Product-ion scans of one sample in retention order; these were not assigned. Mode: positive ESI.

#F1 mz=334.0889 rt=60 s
105.0337,27 106.0387,4 149.0596,100 150.0663,12 334.0908,10

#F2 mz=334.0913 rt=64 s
105.0336,27 106.0385,5 149.0599,100 150.0633,14 334.0888,13

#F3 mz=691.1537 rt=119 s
147.0449,4 349.0880,25 350.0912,9 365.0556,100 365.1327,9 366.0645,9 381.0195,4 383.0644,25 384.0706,5 691.1622,5

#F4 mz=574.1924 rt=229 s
84.0828,8 144.0990,5 287.0534,100 288.0610,17 288.1446,24 337.1058,5 570.3196,7 571.3232,33 572.3258,9 574.1923,74

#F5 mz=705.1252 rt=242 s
287.0584,19 303.0501,61 304.0484,13 325.0323,100 403.0821,12 619.1191,14 701.3920,78 702.3961,97 703.4039,23 705.1226,80

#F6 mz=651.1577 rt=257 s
271.0602,100 272.0630,15 273.0696,3 337.1052,23 338.1087,5 651.1536,2

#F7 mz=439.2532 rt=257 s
89.0605,12 133.0877,13 271.0459,8 273.0743,14 274.0779,13 289.0501,14 355.1726,30 397.1840,100 398.1876,19 437.2213,9

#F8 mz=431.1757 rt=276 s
97.0302,8 121.1013,9 158.9955,10 201.0076,15 219.0181,42 237.0290,83 255.0385,12 261.0286,23 279.0388,100 280.0423,9

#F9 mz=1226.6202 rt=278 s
84.0817,3 129.0556,3 144.1019,3 306.1546,3 450.1985,11 466.1938,7 468.2089,73 469.2119,13 470.2157,3 1226.6196,100

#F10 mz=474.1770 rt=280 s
121.1025,6 201.0057,8 219.0199,23 237.0296,35 255.0398,5 261.0276,22 279.0388,100 280.0439,9 321.0485,15 389.0390,12

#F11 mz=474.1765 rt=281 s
189.1656,5 201.0086,8 219.0182,24 237.0293,32 255.0388,6 261.0290,20 279.0397,100 280.0433,9 321.0505,12 389.0401,9

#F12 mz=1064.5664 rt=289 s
129.0546,6 145.0499,4 147.0643,4 288.1432,4 304.1412,8 306.1555,42 307.1595,7 468.2099,5 594.3988,6 1064.5665,100

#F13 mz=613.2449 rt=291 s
219.0179,9 237.0292,12 261.0289,22 279.0397,100 280.0413,11 321.0502,27 335.0657,12 389.0407,25 467.0751,12 489.2520,11

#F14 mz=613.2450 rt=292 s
237.0297,14 261.0281,21 271.2429,9 279.0391,100 280.0431,9 321.0510,29 335.0654,10 389.0404,21 467.0727,11 489.2559,11

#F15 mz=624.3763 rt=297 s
84.0814,6 121.1014,5 144.1021,9 304.1397,15 306.1557,39 307.1593,5 540.0072,11 558.0181,4 622.0307,100 624.3763,37

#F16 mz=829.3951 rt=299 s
146.0606,7 250.1559,100 251.1592,16 293.1291,6 310.1925,10 338.1877,15 356.1987,17 474.2046,9 723.3537,9 829.3956,52

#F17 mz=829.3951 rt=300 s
146.0605,7 250.1557,100 251.1589,15 293.1297,6 310.1926,11 338.1880,14 356.1982,15 474.2041,7 723.3522,7 829.3945,39

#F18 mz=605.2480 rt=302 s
219.0193,8 237.0294,15 261.0300,18 279.0398,100 280.0442,8 321.0500,23 335.0662,13 389.0409,24 407.0514,7 467.0740,11

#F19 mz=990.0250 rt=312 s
84.0814,12 144.1048,6 306.1574,10 450.2001,18 466.1917,15 468.2092,100 469.2109,18 470.2161,7 988.4078,5 990.0262,72

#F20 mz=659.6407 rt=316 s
237.0302,14 261.0290,18 279.0407,100 321.0517,34 335.0668,14 389.0423,29 407.0533,9 467.0740,13 468.2108,46 469.2146,10

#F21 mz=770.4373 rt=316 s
84.0823,12 121.1019,6 144.1032,16 149.1344,7 306.1550,11 450.2000,14 466.1952,14 468.2108,100 469.2130,26 770.4357,75

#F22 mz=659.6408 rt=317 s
237.0298,11 261.0297,18 279.0405,100 280.0440,11 321.0509,30 335.0685,12 389.0420,27 467.0749,9 468.2118,43 469.2170,9

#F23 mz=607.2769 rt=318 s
243.0491,6 245.0647,13 287.0396,39 288.0465,4 289.0551,100 290.0580,10 341.2122,3 359.2234,5 563.2860,3 607.2773,47

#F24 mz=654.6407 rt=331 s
237.0286,13 261.0290,19 279.0392,100 306.1559,11 321.0496,24 337.1060,26 389.0402,21 407.0515,9 467.0708,11 468.2084,39

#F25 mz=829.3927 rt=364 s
120.0809,11 146.0605,100 147.0638,11 291.1131,52 293.1273,20 309.1231,25 355.1303,25 474.2055,12 619.2577,26 620.2626,9

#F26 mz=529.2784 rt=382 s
187.0396,2 365.2307,58 366.2331,14 367.2360,2 529.2795,100

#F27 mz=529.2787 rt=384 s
365.2314,55 366.2349,16 455.2348,2 529.2775,100

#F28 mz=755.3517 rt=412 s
184.0726,100 261.0273,12 279.0388,29 280.0428,4 321.0528,16 335.0660,6 337.1090,4 389.0360,10 407.0536,11 467.0690,4

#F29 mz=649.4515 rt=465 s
184.0753,8 337.1050,100 338.1077,22 649.4532,90

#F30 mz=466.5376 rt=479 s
127.0159,4 339.2911,17 466.5380,100

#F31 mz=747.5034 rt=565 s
148.9975,100 575.5036,83 576.5061,35 597.4865,29 603.5363,92 604.5386,36 619.4702,65 620.4725,30 621.4828,13 745.4782,87

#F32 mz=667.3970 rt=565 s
148.9968,38 287.0583,6 387.1540,7 519.4064,12 541.3869,100 542.3906,49 543.3967,9 559.3958,10 573.4866,9 667.3979,69

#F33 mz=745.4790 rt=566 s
148.9977,96 575.5047,79 576.5111,29 597.4885,24 599.5007,21 603.5347,100 604.5372,39 619.4705,61 620.4738,26 745.4776,76

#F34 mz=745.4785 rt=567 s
148.9977,77 575.5039,76 576.5060,27 597.4880,24 603.5358,100 604.5394,32 619.4699,63 620.4724,24 621.4838,15 745.4796,68

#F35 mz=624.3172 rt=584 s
461.2329,2 540.0060,4 561.2866,22 562.2893,10 593.2757,3 621.3078,100 622.0287,40 622.3110,49

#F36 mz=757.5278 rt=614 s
183.0413,9 184.0737,100 185.0773,7 263.2373,6 313.2723,8 337.1660,6 573.4833,6 575.5033,82 576.5077,25 755.4685,9

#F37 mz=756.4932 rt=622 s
183.0424,6 184.0732,100 185.0772,6 293.2119,8 313.2746,7 337.1674,21 575.5038,74 576.5113,14 629.4755,7 756.4906,50

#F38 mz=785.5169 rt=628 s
184.0732,100 185.0791,5 417.2457,4 575.5043,6 597.4896,12 598.4894,6 599.5031,4 601.5202,12 660.5192,5 785.5132,57

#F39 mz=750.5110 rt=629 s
148.9979,100 575.5053,43 576.5053,23 601.5193,27 621.4834,28 623.5018,49 624.5042,21 747.4893,36 748.4898,14 750.5116,20

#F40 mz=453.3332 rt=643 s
187.0379,100

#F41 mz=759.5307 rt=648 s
183.0413,9 184.0752,4 239.2384,8 261.2248,4 313.2751,6 573.4882,100 574.4925,36 575.5032,63 576.5071,23 577.5113,4

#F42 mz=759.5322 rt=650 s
109.1018,3 183.0415,8 184.0733,4 239.2376,9 261.2213,3 313.2730,6 573.4873,100 574.4910,36 575.5025,63 576.5060,21

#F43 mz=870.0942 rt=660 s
87.0447,60 157.1207,43 200.1232,76 475.2884,57 533.3303,75 591.3745,52 593.2751,59 649.4147,41 707.4521,57 765.4936,100

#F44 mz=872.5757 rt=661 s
87.0449,10 417.2482,10 533.3284,7 591.3783,7 593.2769,6 594.2803,6 649.4120,8 707.4528,9 765.4982,6 872.5761,100

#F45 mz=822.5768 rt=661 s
123.0937,12 124.0872,100 125.0810,19 183.0424,5 261.2246,4 313.2727,4 573.4888,61 574.4962,26 575.5042,36 576.5123,14

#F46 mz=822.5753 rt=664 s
123.0935,14 124.0864,100 125.0827,34 183.0418,6 313.2707,6 443.2513,6 573.4872,73 574.4924,31 575.5024,38 576.5071,12

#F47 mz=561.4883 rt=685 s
139.0381,17 153.0562,3 155.0344,16 165.0522,5 282.2794,5 516.3192,3 559.3588,3 559.5250,3 561.4890,100

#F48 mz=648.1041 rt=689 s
337.1045,68 338.1086,6 389.2498,5 447.2953,8 496.3357,5 505.3306,7 648.1037,100

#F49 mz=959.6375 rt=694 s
200.1206,5 475.2901,5 533.3288,5 591.3694,9 649.4119,8 707.4573,5 708.4454,4 765.4937,6 957.6589,6 959.6367,100

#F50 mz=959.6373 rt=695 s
157.1232,7 533.3290,6 591.3737,6 649.4160,5 707.4598,5 765.5139,8 824.5377,5 881.5833,8 957.6595,5 959.6387,100

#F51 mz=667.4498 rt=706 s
351.2248,3 409.2735,3 447.2886,6 475.2668,3 533.3264,4 649.4097,4 649.6308,3 651.4308,3 651.7699,6 667.4491,100

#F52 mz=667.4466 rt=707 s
87.0443,5 351.2315,3 389.2471,3 394.2460,3 447.2914,4 475.2897,3 533.3322,4 539.3430,3 651.4392,4 667.4503,100

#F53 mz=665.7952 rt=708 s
439.2029,32 475.2815,17 495.2697,100 496.2698,32 551.3266,67 552.3300,31 607.3934,65 608.3860,23 621.4197,17 663.4570,38

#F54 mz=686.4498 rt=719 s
87.0453,5 394.2474,5 423.2646,6 452.2910,5 475.2874,6 481.3025,4 670.7848,6 671.1137,8 679.4717,3 686.4496,100

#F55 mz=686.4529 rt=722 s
87.0460,6 389.2504,7 417.2454,5 423.2629,9 591.3696,6 615.5145,7 671.1038,7 686.4491,100

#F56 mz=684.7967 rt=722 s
117.0921,62 312.1663,54 409.2740,60 475.2784,85 533.3336,59 554.8732,100 615.4917,98 670.7837,99 671.1163,78 682.3803,70

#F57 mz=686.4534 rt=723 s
351.2318,5 409.2672,6 423.2614,7 452.2845,7 475.2810,6 615.4940,9 616.5070,5 683.3806,5 686.4500,100

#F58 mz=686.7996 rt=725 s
117.0915,4 351.2261,4 409.2695,6 438.2886,4 447.2939,4 452.2956,4 496.3305,5 670.7878,4 686.8008,100

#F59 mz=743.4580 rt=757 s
148.9975,19 301.2120,11 323.1966,8 465.2342,15 466.2370,5 487.2169,8 599.5070,10 601.5211,8 621.4865,12 743.4582,100

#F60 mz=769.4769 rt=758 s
149.0000,13 170.9790,22 323.1989,13 465.2321,13 467.2597,7 487.2205,14 489.2388,13 647.4948,8 767.4639,38 769.4764,100

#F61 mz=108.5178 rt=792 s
57.9371,58 87.0049,30 90.9476,27 97.0087,46 99.9481,100 106.0149,24

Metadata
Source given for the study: food metagenome
Mass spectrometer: maXis
Setting: food
Method: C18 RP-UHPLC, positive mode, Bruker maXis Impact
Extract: ethanol
Food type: Orange_peel
Material: blood orange peel
Data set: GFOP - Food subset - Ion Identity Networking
